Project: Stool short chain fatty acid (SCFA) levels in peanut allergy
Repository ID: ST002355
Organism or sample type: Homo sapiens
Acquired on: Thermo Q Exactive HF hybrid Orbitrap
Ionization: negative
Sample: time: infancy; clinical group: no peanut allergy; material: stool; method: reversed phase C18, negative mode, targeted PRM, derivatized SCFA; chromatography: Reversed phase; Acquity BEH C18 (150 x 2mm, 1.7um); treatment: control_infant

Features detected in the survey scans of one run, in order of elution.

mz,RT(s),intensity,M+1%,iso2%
222.0520,241,2.3e4,-,-
258.0524,241,2.3e4,-,-
178.9772,241,2.2e4,-,-
216.9656,241,1.4e4,-,-
159.1020,241,1.1e4,-,-
157.0863,241,8.7e3,-,-
154.9898,241,2.6e4,-,-
197.0564,241,2.5e4,-,-
170.9848,241,1.8e4,-,-
195.0020,241,1.6e4,-,-
200.9977,242,6.6e3,-,-
248.9188,243,9.9e3,-,-
310.8647,243,8.7e3,-,-
388.8009,243,1.6e4,-,-
258.8192,243,1.1e4,-,-
181.8384,243,6.9e3,-,-
235.9902,244,2.2e4,-,-
281.9144,244,1.6e4,-,-
258.8569,244,1.4e4,-,-
288.8592,244,1.3e4,-,-
294.8309,244,1.8e4,-,-
358.8417,245,2.4e4,-,-
220.8490,245,2.0e4,-,-
280.8252,245,1.4e4,-,-
325.8445,245,1.2e4,-,-
197.9398,245,9.3e3,-,-
300.9197,245,7.5e3,-,-
233.8562,245,2.1e4,-,-
194.9054,245,1.8e4,-,-
340.8599,245,1.8e4,-,-
207.8780,245,1.8e4,-,-
318.8754,245,1.5e4,-,-
379.8399,245,1.3e4,-,-
263.8557,245,1.1e4,-,-
323.8730,245,1.0e4,-,-
156.8650,245,8.9e3,-,-
453.8217,245,7.3e3,-,-
192.8813,245,7.2e3,-,-
161.9022,245,2.3e4,-,-
387.8345,245,1.4e4,-,-
268.8687,245,9.8e3,-,-
150.9336,246,1.9e4,-,-
198.8945,246,1.4e4,-,-
416.8474,246,1.3e4,-,-
234.9294,246,1.2e4,-,-
159.9812,246,8.8e3,-,-
277.9068,246,8.6e3,-,-
272.8992,246,7.7e3,-,-
314.8510,246,2.1e4,-,-
166.8939,246,2.0e4,-,-
252.8838,246,1.4e4,-,-
320.8647,246,1.4e4,-,-
290.8727,246,1.2e4,-,-
385.8339,246,1.2e4,-,-
327.8597,246,9.0e3,-,-
266.8731,246,9.0e3,-,-
305.9182,246,7.6e3,-,-
223.9020,246,2.2e4,-,-
299.8281,246,2.0e4,-,-
332.8472,246,1.8e4,-,-
195.9242,246,1.7e4,-,-
266.8550,246,1.5e4,-,-
175.8867,246,1.4e4,-,-
161.9129,246,1.3e4,-,-
257.8467,246,1.1e4,-,-
212.9106,246,1.0e4,-,-
353.8561,246,9.6e3,-,-
345.8646,246,7.4e3,-,-
161.9250,246,7.1e3,-,-
396.8917,247,1.8e4,-,-
264.9096,247,1.3e4,-,-
194.9326,247,1.2e4,-,-
324.8826,247,1.2e4,-,-
220.9499,247,1.2e4,-,-
236.8874,247,1.1e4,-,-
154.8680,247,1.1e4,-,-
390.8750,247,8.3e3,-,-
195.9067,247,1.6e4,-,-
186.8922,247,1.5e4,-,-
214.8592,247,1.3e4,-,-
211.9181,247,1.2e4,-,-
317.9454,247,1.2e4,-,-
375.8628,247,9.9e3,-,-
172.9573,247,2.0e4,-,-
230.9089,247,1.6e4,-,-
189.8506,247,8.7e3,-,-
287.7762,247,8.5e3,-,-
348.8127,247,7.9e3,-,-
173.9666,247,6.7e3,-,-
319.8099,247,1.9e4,-,-
342.8555,247,1.5e4,-,-
216.8717,247,1.3e4,-,-
242.8747,247,1.3e4,-,-
186.9139,247,1.2e4,-,-
286.8415,247,8.6e3,-,-
259.8974,247,8.2e3,-,-
367.9070,247,8.1e3,-,-
225.8461,247,8.0e3,-,-
218.8658,247,8.0e3,-,-
150.8887,247,6.4e3,-,-
276.9919,247,6.3e3,-,-
223.8479,248,2.0e4,-,-
199.8507,248,1.2e4,-,-
200.8897,248,1.1e4,-,-
237.9076,248,1.0e4,-,-
308.8753,248,9.6e3,-,-
229.9877,248,9.3e3,-,-
342.8436,248,7.5e3,-,-
209.9186,248,2.1e4,-,-
171.8301,248,2.1e4,-,-
291.8840,248,1.5e4,-,-
314.8744,248,1.4e4,-,-
373.0908,248,1.1e4,-,-
211.9143,248,9.8e3,-,-
308.8905,248,9.0e3,-,-
334.8427,248,6.9e3,-,-
299.9912,248,1.7e4,-,-
171.9463,248,1.6e4,-,-
357.8578,248,1.6e4,-,-
200.8805,248,1.4e4,-,-
195.9272,248,1.3e4,-,-
253.8195,248,1.3e4,-,-
191.8673,248,9.3e3,-,-
176.8167,248,7.9e3,-,-
258.8192,248,7.9e3,-,-
233.9992,249,2.0e4,-,-
397.8264,249,1.5e4,-,-
273.9236,249,9.6e3,-,-
418.8464,249,7.5e3,-,-
285.9271,249,6.8e3,-,-
208.8246,249,1.6e4,-,-
253.9038,249,9.3e3,-,-
229.9011,249,9.2e3,-,-
261.8621,249,9.1e3,-,-
323.9010,249,9.0e3,-,-
243.8783,249,7.7e3,-,-
236.8779,249,2.3e4,-,-
330.8996,249,2.1e4,-,-
353.8573,249,1.3e4,-,-
172.8707,249,1.2e4,-,-
240.8708,249,9.0e3,-,-
297.8463,249,8.6e3,-,-
162.9328,249,8.4e3,-,-
159.0655,249,8.3e3,-,-
207.8786,249,1.4e4,-,-
209.9292,249,9.3e3,-,-
359.8717,249,9.2e3,-,-
267.0101,249,8.9e3,-,-
240.9287,249,8.2e3,-,-
446.7666,250,1.1e4,-,-
223.9180,250,9.2e3,-,-
351.1145,250,9.2e3,-,-
211.9079,250,8.4e3,-,-
185.8778,250,7.4e3,-,-
307.8612,250,7.0e3,-,-
236.8575,250,9.4e3,-,-
159.9385,250,6.7e3,-,-
247.8859,250,6.2e3,-,-
265.8867,250,1.4e4,-,-
306.8594,250,1.2e4,-,-
301.8050,250,1.0e4,-,-
161.9250,250,9.3e3,-,-
354.8585,250,8.4e3,-,-
255.0265,250,6.9e3,-,-
321.9039,250,1.7e4,-,-
286.9126,250,1.7e4,-,-
231.8538,250,1.2e4,-,-
445.8320,250,1.2e4,-,-
159.9812,250,1.1e4,-,-
181.9314,250,8.6e3,-,-
267.8872,251,1.3e4,-,-
243.9264,251,1.3e4,-,-
183.9127,251,1.0e4,-,-
327.8438,251,9.0e3,-,-
301.9346,251,6.3e3,-,-
215.8865,251,1.9e4,-,-
194.8553,251,1.3e4,-,-
269.9263,251,1.2e4,-,-
316.8492,251,1.2e4,-,-
366.8702,251,1.1e4,-,-
272.8992,251,9.3e3,-,-
276.9224,251,8.8e3,-,-
369.8615,251,7.7e3,-,-
263.8496,251,1.3e4,-,-
240.9029,251,9.1e3,-,-
383.8575,251,8.5e3,-,-
169.9068,251,8.2e3,-,-
177.9404,251,7.8e3,-,-
157.9305,251,7.7e3,-,-
241.9137,251,6.5e3,-,-
367.9070,251,7.9e3,-,-
248.9188,251,7.5e3,-,-
155.9307,252,1.3e4,-,-
231.8713,252,1.2e4,-,-
390.8750,252,8.1e3,-,-
203.8792,252,7.8e3,-,-
234.8561,252,6.1e3,-,-
379.8214,252,2.0e4,-,-
156.9150,252,7.9e3,-,-
228.9636,252,7.0e3,-,-
363.8763,252,6.8e3,-,-
232.8589,252,6.1e3,-,-
311.8753,252,5.4e3,-,-
278.8535,252,1.0e4,-,-
150.9156,252,8.5e3,-,-
174.9968,252,8.2e3,-,-
381.7874,252,7.1e3,-,-
153.9325,253,2.6e4,-,-
378.7790,253,2.3e4,-,-
353.8570,253,1.3e4,-,-
259.9340,253,7.6e3,-,-
351.9011,253,7.5e3,-,-
213.8873,253,1.7e4,-,-
292.9092,253,1.2e4,-,-
218.9822,253,9.0e3,-,-
174.9137,253,6.6e3,-,-
175.9412,253,9.6e3,-,-
272.9251,253,9.1e3,-,-
355.8939,253,8.2e3,-,-
228.9086,253,7.7e3,-,-
276.9919,253,6.6e3,-,-
206.9884,253,6.0e3,-,-
325.9015,253,2.2e4,-,-
410.8130,253,1.4e4,-,-
226.8977,253,1.3e4,-,-
392.8469,253,1.2e4,-,-
287.9129,253,1.2e4,-,-
227.9014,253,9.5e3,-,-
230.9137,253,7.7e3,-,-
197.0428,253,7.5e3,-,-
261.8620,253,7.1e3,-,-
207.8899,253,6.6e3,-,-
247.8904,253,6.3e3,-,-
255.0264,253,6.2e3,-,-
309.8798,254,2.1e4,-,-
197.9398,254,9.4e3,-,-
191.0190,254,8.4e3,-,-
418.8465,254,8.1e3,-,-
291.8654,254,2.5e4,-,-
399.9204,254,1.5e4,-,-
344.8223,254,1.3e4,-,-
181.8384,254,1.1e4,-,-
179.8917,254,1.1e4,-,-
254.9171,254,9.0e3,-,-
342.8436,254,8.7e3,-,-
359.8532,254,8.6e3,-,-
267.9531,254,8.3e3,-,-
273.8848,254,7.9e3,-,-
367.8154,254,7.3e3,-,-
284.0892,255,1.6e4,-,-
291.8749,255,1.2e4,-,-
330.8391,255,1.2e4,-,-
161.9250,255,5.9e3,-,-
180.8615,255,5.2e3,-,-
262.8925,255,1.0e4,-,-
196.9466,255,8.9e3,-,-
492.8062,255,8.3e3,-,-
259.8826,255,8.0e3,-,-
320.9041,256,9.0e3,-,-
336.8912,256,7.3e3,-,-
287.7762,256,6.6e3,-,-
353.8569,256,1.5e4,-,-
337.8894,256,1.3e4,-,-
239.1289,256,7.8e3,-,-
354.8357,256,7.4e3,-,-
259.8974,256,6.8e3,-,-
255.9185,256,6.5e3,-,-
358.8107,256,1.1e4,-,-
297.8464,256,9.2e3,-,-
258.8191,256,7.0e3,-,-
253.9038,256,6.9e3,-,-
156.9245,256,6.4e3,-,-
235.0035,256,6.3e3,-,-
167.0554,256,5.8e3,-,-
273.9236,257,1.2e4,-,-
162.9328,257,7.8e3,-,-
200.9329,257,7.7e3,-,-
171.0268,257,7.2e3,-,-
276.9919,257,8.5e3,-,-
176.9515,257,7.6e3,-,-
286.8414,257,6.4e3,-,-
207.8777,257,1.9e4,-,-
161.0448,257,8.9e3,-,-
174.9145,257,8.5e3,-,-
179.0540,257,6.3e3,-,-
159.8861,258,6.8e3,-,-
320.8865,258,5.5e3,-,-
201.9058,258,2.1e4,-,-
353.8569,258,1.3e4,-,-
234.9342,258,1.7e4,-,-
433.8719,258,1.5e4,-,-
242.8873,258,1.1e4,-,-
346.8022,258,1.0e4,-,-
202.9970,258,8.1e3,-,-
254.9551,258,7.1e3,-,-
228.8977,258,6.4e3,-,-
268.8687,258,6.0e3,-,-
185.0062,258,9.6e3,-,-
327.8598,258,6.9e3,-,-
249.0193,258,6.4e3,-,-
338.8595,259,5.7e3,-,-
259.8825,259,5.6e3,-,-
283.9296,259,1.1e4,-,-
172.8314,259,7.0e3,-,-
255.9513,259,6.6e3,-,-
160.9172,259,6.2e3,-,-
324.8826,259,9.3e3,-,-
248.9000,259,9.1e3,-,-
298.9405,259,8.8e3,-,-
218.8688,259,8.6e3,-,-
191.8673,259,8.0e3,-,-
192.8810,259,5.7e3,-,-
251.9600,259,5.3e3,-,-
223.9179,259,8.6e3,-,-
203.8793,259,7.7e3,-,-
172.8707,259,6.4e3,-,-
232.9148,260,2.3e4,-,-
159.0656,260,8.4e3,-,-
312.8339,260,7.8e3,-,-
221.0042,260,7.6e3,-,-
248.9189,260,7.5e3,-,-
267.9532,260,6.9e3,-,-
197.0427,260,5.7e3,-,-
341.9060,260,9.4e3,-,-
308.8904,260,8.9e3,-,-
266.8731,260,8.5e3,-,-
363.8699,260,7.8e3,-,-
240.8708,260,7.4e3,-,-
285.9271,260,7.3e3,-,-
420.8600,260,1.6e4,-,-
166.9426,260,9.0e3,-,-
369.8615,260,8.9e3,-,-
190.9210,260,7.9e3,-,-
327.8439,260,7.4e3,-,-
154.8977,260,7.1e3,-,-
225.8460,261,9.0e3,-,-
247.8855,261,7.6e3,-,-
255.0264,261,6.9e3,-,-
283.9472,261,2.1e4,-,-
305.9181,261,1.3e4,-,-
272.9213,261,1.2e4,-,-
207.9857,261,1.1e4,-,-
358.8202,261,1.0e4,-,-
155.8734,261,6.5e3,-,-
268.8687,261,6.4e3,-,-
235.0036,261,5.6e3,-,-
235.9922,261,2.4e4,-,-
287.9061,261,2.3e4,-,-
369.9061,261,1.0e4,-,-
289.0240,261,8.4e3,-,-
173.0813,261,6.2e3,-,-
437.8490,261,5.3e3,-,-
488.8293,262,1.7e4,-,-
277.9369,262,8.4e3,-,-
259.9340,262,8.0e3,-,-
336.8912,262,7.6e3,-,-
205.7871,262,7.0e3,-,-
177.9403,262,6.9e3,-,-
266.9242,262,6.4e3,-,-
191.0190,262,6.8e3,-,-
229.9011,262,6.3e3,-,-
383.8575,262,7.7e3,-,-
226.9007,262,2.1e4,-,-
254.8923,262,7.0e3,-,-
306.0848,263,2.0e4,-,-
150.9156,263,7.6e3,-,-
273.8848,263,7.4e3,-,-
333.9298,263,6.0e3,-,-
235.8509,263,1.0e4,-,-
218.8662,263,9.3e3,-,-
230.9137,263,7.3e3,-,-
222.9835,263,7.3e3,-,-
228.9636,263,6.3e3,-,-
228.9086,263,7.5e3,-,-
198.8081,263,6.9e3,-,-
196.8110,263,6.2e3,-,-
221.0041,263,5.4e3,-,-
304.9176,264,2.0e4,-,-
276.9224,264,9.4e3,-,-
154.8680,264,7.7e3,-,-
161.8491,264,1.6e4,-,-
375.8783,264,1.6e4,-,-
259.8973,264,9.1e3,-,-
174.8283,264,7.6e3,-,-
214.8592,264,7.4e3,-,-
317.0069,264,6.5e3,-,-
289.9372,264,6.2e3,-,-
161.9250,264,5.5e3,-,-
208.8369,264,2.2e4,-,-
198.9219,264,8.9e3,-,-
354.8358,264,8.1e3,-,-
205.8921,264,7.7e3,-,-
266.8510,264,7.5e3,-,-
211.9180,264,7.1e3,-,-
172.8707,264,7.0e3,-,-
242.8747,264,1.0e4,-,-
334.8809,264,8.6e3,-,-
253.8270,264,7.0e3,-,-
267.9532,264,6.9e3,-,-
243.8783,264,6.5e3,-,-
